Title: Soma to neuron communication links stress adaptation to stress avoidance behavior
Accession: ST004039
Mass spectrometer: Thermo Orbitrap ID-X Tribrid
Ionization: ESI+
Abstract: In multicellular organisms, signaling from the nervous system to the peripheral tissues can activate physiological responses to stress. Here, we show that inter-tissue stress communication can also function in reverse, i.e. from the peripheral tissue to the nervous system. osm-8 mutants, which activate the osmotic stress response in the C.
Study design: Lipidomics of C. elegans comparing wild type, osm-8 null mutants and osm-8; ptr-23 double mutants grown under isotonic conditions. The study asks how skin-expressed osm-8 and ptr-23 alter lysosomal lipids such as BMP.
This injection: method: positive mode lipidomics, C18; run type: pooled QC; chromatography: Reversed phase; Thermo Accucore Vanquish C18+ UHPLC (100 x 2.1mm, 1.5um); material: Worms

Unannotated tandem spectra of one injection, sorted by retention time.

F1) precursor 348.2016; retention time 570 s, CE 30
  241.9269 <100%>
  114.7135 <99%>
  123.1129 <95%>
  106.5520 <94%>

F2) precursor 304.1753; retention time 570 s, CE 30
  81.2862 <100%>
  70.4647 <84%>
  52.9453 <83%>

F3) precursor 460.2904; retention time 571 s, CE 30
  73.7677 <100%>
  134.8931 <95%>
  59.8602 <94%>
  78.2254 <87%>
  361.0498 <85%>
  62.2764 <83%>
  170.2608 <82%>

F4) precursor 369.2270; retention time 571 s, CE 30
  331.6045 <100%>
  60.2287 <94%>
  209.9357 <89%>
  130.2827 <88%>
  147.0073 <88%>
  92.2458 <81%>
  53.8360 <81%>
  61.4691 <78%>

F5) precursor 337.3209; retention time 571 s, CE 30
  66.1872 <100%>
  59.6844 <90%>
  315.9487 <87%>
  185.6904 <82%>
  233.0105 <78%>
  50.2731 <77%>

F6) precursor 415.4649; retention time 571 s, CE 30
  119.0855 <100%>
  130.1377 <69%>
  70.9235 <69%>
  119.1555 <67%>
  278.0538 <64%>

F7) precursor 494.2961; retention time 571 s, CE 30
  277.7878 <100%>
  147.3485 <89%>
  138.0945 <86%>
  344.6581 <86%>
  87.1446 <85%>
  62.3895 <81%>
  64.6990 <69%>

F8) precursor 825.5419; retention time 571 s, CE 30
  524.3129 <100%>
  504.3493 <97%>
  184.0739 <41%>
  341.1768 <22%>
  284.1895 <19%>
  578.0788 <19%>
  357.0400 <19%>

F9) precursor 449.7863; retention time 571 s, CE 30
  63.2515 <100%>
  91.2429 <100%>

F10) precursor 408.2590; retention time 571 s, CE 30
  118.4306 <100%>
  71.2502 <77%>
  54.7217 <76%>
  230.2190 <73%>
  84.7322 <70%>

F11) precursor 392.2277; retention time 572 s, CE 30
  149.0232 <100%>
  150.0271 <44%>
  71.0855 <12%>
  364.9102 <11%>

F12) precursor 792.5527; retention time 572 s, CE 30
  184.0731 <100%>
  146.9816 <5%>
  660.6896 <4%>
  86.0966 <3%>
  95.0309 <3%>
  173.1370 <3%>
